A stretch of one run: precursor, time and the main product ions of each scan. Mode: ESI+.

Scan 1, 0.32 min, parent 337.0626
132.0035 [989]
175.0457 [517]
203.0770 [1058]
204.0247 [1988]
217.0562 [501]
233.0513 [485]
247.0668 [573]
279.0567 [1505]
317.0563 [971]
337.0622 [9999]

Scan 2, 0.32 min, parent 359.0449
199.9911 [1224]
204.0247 [854]
255.0331 [638]
257.0487 [509]
269.0489 [4191]
281.0330 [669]
287.0594 [1424]
301.0387 [1147]
339.0385 [2690]
359.0444 [9999]

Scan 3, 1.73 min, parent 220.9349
84.9604 [1512]
90.9773 [9999]
115.9155 [200]
143.9970 [1606]
162.0076 [3069]
175.0869 [557]
180.0183 [341]

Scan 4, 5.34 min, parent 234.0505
76.8715 [173]
107.9599 [267]
234.0505 [9999]

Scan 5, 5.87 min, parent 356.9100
89.0601 [239]
90.9773 [9999]
220.9348 [8549]
259.1189 [392]
288.9224 [4560]
289.3494 [204]
307.0696 [368]

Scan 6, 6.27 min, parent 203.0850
84.9604 [2776]
102.9713 [546]
135.0035 [517]
143.9974 [1323]
162.0075 [2854]
186.0503 [828]
203.0855 [9999]

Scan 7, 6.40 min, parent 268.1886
90.9773 [3122]
91.0547 [68]
96.0379 [69]
136.0622 [652]
154.1102 [154]
155.1136 [174]
158.9643 [1037]
236.1620 [164]
268.1887 [9999]

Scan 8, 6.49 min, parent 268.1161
90.9773 [9999]
97.0630 [274]
108.0431 [346]
136.0623 [2110]
138.8921 [228]
153.0525 [5258]
154.0605 [551]
158.9642 [3266]
180.1046 [228]
268.1141 [675]

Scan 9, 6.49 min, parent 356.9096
90.9773 [9999]
220.9349 [8295]
288.9223 [4570]

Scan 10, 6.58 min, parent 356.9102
89.0603 [432]
90.9773 [9999]
133.0866 [304]
220.9349 [9193]
249.7689 [256]
285.1703 [222]
288.9226 [4519]

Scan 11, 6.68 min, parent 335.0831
253.0172 [9003]
254.0250 [5112]
271.0282 [486]
294.0445 [211]
308.0720 [4738]
335.0831 [9999]

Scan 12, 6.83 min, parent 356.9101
90.9773 [9999]
220.9348 [7807]
288.9222 [4343]

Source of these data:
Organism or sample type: Mus musculus
Instrument: Q Exactive
Preparation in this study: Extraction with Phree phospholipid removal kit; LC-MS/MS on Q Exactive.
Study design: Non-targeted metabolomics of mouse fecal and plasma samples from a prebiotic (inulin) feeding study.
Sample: material: plasma; extract: Phree phospholipid removal kit; treatment: inulin prebiotic
Title: Plasma and Fecal Samples
